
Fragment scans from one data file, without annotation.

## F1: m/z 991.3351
mz,intensity
347.1606,18
359.1316,100
487.1791,25
829.2813,26

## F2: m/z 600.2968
mz,intensity
304.1665,100

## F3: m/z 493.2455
mz,intensity
279.1859,46
295.1638,100
389.8804,10
400.7320,7

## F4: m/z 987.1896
mz,intensity
400.0756,100
425.0626,25
825.1367,5
883.0940,4
985.1902,5

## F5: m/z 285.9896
mz,intensity
255.9792,100

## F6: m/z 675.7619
mz,intensity
389.8650,100
480.8418,69

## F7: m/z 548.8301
mz,intensity
478.8447,100

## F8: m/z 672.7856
mz,intensity
664.7455,100

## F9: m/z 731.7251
mz,intensity
261.9221,100
604.7908,29

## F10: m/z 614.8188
mz,intensity
538.8012,100
596.7602,58

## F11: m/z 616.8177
mz,intensity
193.9341,100
218.9209,21
319.8810,16
329.9094,56
540.7993,5

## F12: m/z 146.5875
mz,intensity
124.5917,100

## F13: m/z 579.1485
mz,intensity
339.0872,4
401.0873,100

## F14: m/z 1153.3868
mz,intensity
515.1449,71
596.1715,44
677.1983,21
758.2242,9
990.3273,100

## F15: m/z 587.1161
mz,intensity
562.1286,100

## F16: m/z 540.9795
mz,intensity
538.9828,100

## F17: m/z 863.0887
mz,intensity
805.1291,100

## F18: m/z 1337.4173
mz,intensity
90.0556,71
134.0457,98
1233.3258,100

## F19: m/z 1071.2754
mz,intensity
256.8217,100

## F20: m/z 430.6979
mz,intensity
314.7802,100
372.7396,99
374.7353,69

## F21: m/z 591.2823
mz,intensity
295.1657,71
407.7280,7
419.2232,19
435.2241,35
504.2615,100

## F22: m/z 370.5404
mz,intensity
116.0715,5
264.1655,100
267.1387,55
291.1664,9

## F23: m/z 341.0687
mz,intensity
269.0349,100

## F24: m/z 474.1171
mz,intensity
298.0661,54
443.0975,100

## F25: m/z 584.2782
mz,intensity
246.6451,2
293.1742,100
339.1836,14
395.7367,97
459.5876,7

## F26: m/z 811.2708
mz,intensity
770.2386,100

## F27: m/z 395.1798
mz,intensity
388.8401,100

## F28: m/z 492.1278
mz,intensity
286.5579,54
307.0716,48
461.1082,100

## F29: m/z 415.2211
mz,intensity
303.6724,17
323.6818,4
399.2317,100

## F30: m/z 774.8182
mz,intensity
527.5254,100
532.8513,44

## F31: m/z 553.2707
mz,intensity
274.1703,31
350.7000,4
357.7019,4
367.1644,100
442.7454,19

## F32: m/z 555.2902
mz,intensity
251.1024,2
392.2030,100
452.2319,13

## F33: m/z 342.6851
mz,intensity
187.1443,8
215.1399,100
254.1491,44
290.1709,19

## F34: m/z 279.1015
mz,intensity
118.0665,6
123.0472,100

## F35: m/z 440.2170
mz,intensity
202.1206,11
307.1573,100
318.1989,71
391.1935,68

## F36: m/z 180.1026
mz,intensity
165.0791,100

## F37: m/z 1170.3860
mz,intensity
219.0280,6
462.1828,2
490.1776,5
652.2307,4
828.2744,100
990.3264,50
1152.3795,19

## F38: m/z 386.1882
mz,intensity
288.1902,100

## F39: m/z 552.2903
mz,intensity
330.2394,42
373.2422,100

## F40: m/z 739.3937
mz,intensity
235.0968,100

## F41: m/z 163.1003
mz,intensity
105.0704,100

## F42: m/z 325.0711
mz,intensity
212.0474,100

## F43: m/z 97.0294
mz,intensity
85.0293,100

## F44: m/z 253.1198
mz,intensity
219.1346,100

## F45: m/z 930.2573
mz,intensity
485.1097,100

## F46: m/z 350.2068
mz,intensity
336.1922,100

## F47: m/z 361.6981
mz,intensity
262.6488,100

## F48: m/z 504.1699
mz,intensity
162.0538,100

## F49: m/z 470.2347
mz,intensity
198.1168,8
227.1222,40
273.1628,58
274.1607,58
279.1591,71
293.6773,74
379.2024,69
411.7079,5
418.2226,100
424.2146,73

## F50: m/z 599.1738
mz,intensity
328.5871,100

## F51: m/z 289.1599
mz,intensity
116.0718,4
130.0871,100
146.0823,10
204.1348,25
232.1398,27
246.1523,39
276.1592,36
